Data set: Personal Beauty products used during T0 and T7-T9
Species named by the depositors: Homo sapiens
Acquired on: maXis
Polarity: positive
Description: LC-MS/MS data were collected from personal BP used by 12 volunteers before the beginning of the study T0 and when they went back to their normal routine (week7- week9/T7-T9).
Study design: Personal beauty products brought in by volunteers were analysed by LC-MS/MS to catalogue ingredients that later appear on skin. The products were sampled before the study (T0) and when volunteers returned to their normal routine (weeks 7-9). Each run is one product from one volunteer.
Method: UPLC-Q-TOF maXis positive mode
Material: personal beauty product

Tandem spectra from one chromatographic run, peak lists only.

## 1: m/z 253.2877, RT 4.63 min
Large [over 15%]: [246.081 241.033 237.215 235.056 219.135 212.975 212.010 209.152 180.149]
Small [up to 15%]: [85.121]

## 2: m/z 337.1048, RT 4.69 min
Large [over 15%]: [337.106 335.191 314.137 292.126 291.168 291.127 281.984 230.087 100.935 80.947]

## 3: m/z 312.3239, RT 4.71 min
Large [over 15%]: [309.145 275.149 270.114 208.976 181.076 159.963 113.135 104.053 99.122 85.100]

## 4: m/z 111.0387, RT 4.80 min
Large [over 15%]: [100.032 99.017 97.029 97.011 88.021 83.054 77.998]

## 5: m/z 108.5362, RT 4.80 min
Large [over 15%]: [106.041 96.006 90.945 87.000]

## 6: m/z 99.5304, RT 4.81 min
Large [over 15%]: [97.028 88.038 88.023 79.020]

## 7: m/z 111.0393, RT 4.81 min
Large [over 15%]: [98.016 97.026 88.022 87.005]

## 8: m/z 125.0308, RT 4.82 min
Large [over 15%]: [125.030 101.031 92.023 86.906]

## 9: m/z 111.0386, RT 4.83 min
Large [over 15%]: [111.041 104.983 99.015 97.026 92.046 87.005 79.015]
Small [up to 15%]: [109.016 99.917]

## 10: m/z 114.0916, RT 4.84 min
Large [over 15%]: [114.092]
Small [up to 15%]: [98.282]

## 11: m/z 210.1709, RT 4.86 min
Large [over 15%]: [191.101 190.969 186.966 170.954 168.949 165.137 139.133 138.129 138.062 100.099]

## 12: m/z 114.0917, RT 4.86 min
Large [over 15%]: [114.090]
Small [up to 15%]: [114.124 113.963]
